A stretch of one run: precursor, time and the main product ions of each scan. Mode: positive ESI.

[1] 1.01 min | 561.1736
abundant (> 40 %): [188.0705]
less abundant (10–40 %): [146.0593	189.0733	205.0975]
low abundance (≤ 10 %): [144.0790	159.0928	195.0267	379.0638	383.0966]

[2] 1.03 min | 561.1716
abundant (> 40 %): [188.0701]
less abundant (10–40 %): [146.0598	189.0730	195.0302	205.0967	379.0633	383.0962]
low abundance (≤ 10 %): [144.0800	145.0503	159.0901	190.0769	206.0997	384.0981]

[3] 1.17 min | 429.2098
abundant (> 40 %): [219.0175	429.2107]
less abundant (10–40 %): [201.0062	237.0282	255.0210	273.0294	399.0645]
low abundance (≤ 10 %): [98.9772	110.9744	128.9854	129.1069	158.9954	170.9953	195.0285	333.0320]

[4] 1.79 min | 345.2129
abundant (> 40 %): [163.0387]
less abundant (10–40 %): [123.0435	135.0426	145.0292	181.0503]
low abundance (≤ 10 %): [85.0282	86.0953	117.0353	129.1006	164.0421	189.1225]

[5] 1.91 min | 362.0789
abundant (> 40 %): [163.0382]
less abundant (10–40 %): [135.0437	181.0500]
low abundance (≤ 10 %): [85.0280	97.0274	98.9771	117.0334	127.0379	128.9860	131.0477	139.0380	145.0282	164.0439	201.0001	219.0139	237.0081	237.0299	255.0131]

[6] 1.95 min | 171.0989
abundant (> 40 %): [111.0080]
less abundant (10–40 %): [126.0316	141.0536]
low abundance (≤ 10 %): [68.9966	112.0109	123.0461	124.0210	151.0402]

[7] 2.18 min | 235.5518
abundant (> 40 %): [135.0424	163.0385]
less abundant (10–40 %): [89.0386	117.0319	142.9999	145.0269	167.0006	213.0083	231.0159]
low abundance (≤ 10 %): [107.0506	124.9896	139.0057	146.0301	161.0092	164.0439	169.0170	170.9957]

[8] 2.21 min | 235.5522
abundant (> 40 %): [135.0435	163.0395]
less abundant (10–40 %): [89.0389	117.0343	124.9918	142.9999	145.0272	185.0107	231.0133]
low abundance (≤ 10 %): [152.9817	161.0128	164.0420	167.0017	170.9959	189.0066	203.0194	213.0076]

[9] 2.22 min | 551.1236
abundant (> 40 %): [163.0387]
less abundant (10–40 %): [411.0598	429.0712]
low abundance (≤ 10 %): [135.0433	145.0275	164.0420	198.1093	213.0047	231.0180	237.0072	249.0274	255.0179	273.0265	323.0393	369.0495	374.0754	387.0600	393.0485	405.0699	412.0677	430.0712	447.0802]

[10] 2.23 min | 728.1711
abundant (> 40 %): [163.0387	377.0845]
less abundant (10–40 %): [355.1025	378.0876]
low abundance (≤ 10 %): [164.0417	215.0522	374.0762	429.0698	585.1118]

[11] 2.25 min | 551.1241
abundant (> 40 %): [163.0388]
less abundant (10–40 %): [164.0426	411.0603	429.0710]
low abundance (≤ 10 %): [135.0435	145.0285	231.0171	249.0285	255.0178	273.0271	369.0477	374.0754	377.0856	387.0621	393.0483	405.0697	412.0671	430.0728]

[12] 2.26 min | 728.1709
abundant (> 40 %): [163.0385	377.0847]
less abundant (10–40 %): [355.1022	378.0884]
low abundance (≤ 10 %): [164.0418	215.0528	356.1064	359.0735	374.0760	411.0602	429.0712	585.1140]

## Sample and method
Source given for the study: food metagenome
Instrument: maXis
Study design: Global FoodOmics survey of thousands of food and beverage samples, ethanol-extracted and profiled by untargeted LC-MS/MS. It includes a cider fermentation time series of apple juice and skin sampled over fermentation days across orchards and apple varieties.
Extract: ethanol-water
Material: food
Method: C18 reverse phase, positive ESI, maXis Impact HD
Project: GFOP - Food - Plate1-26;28
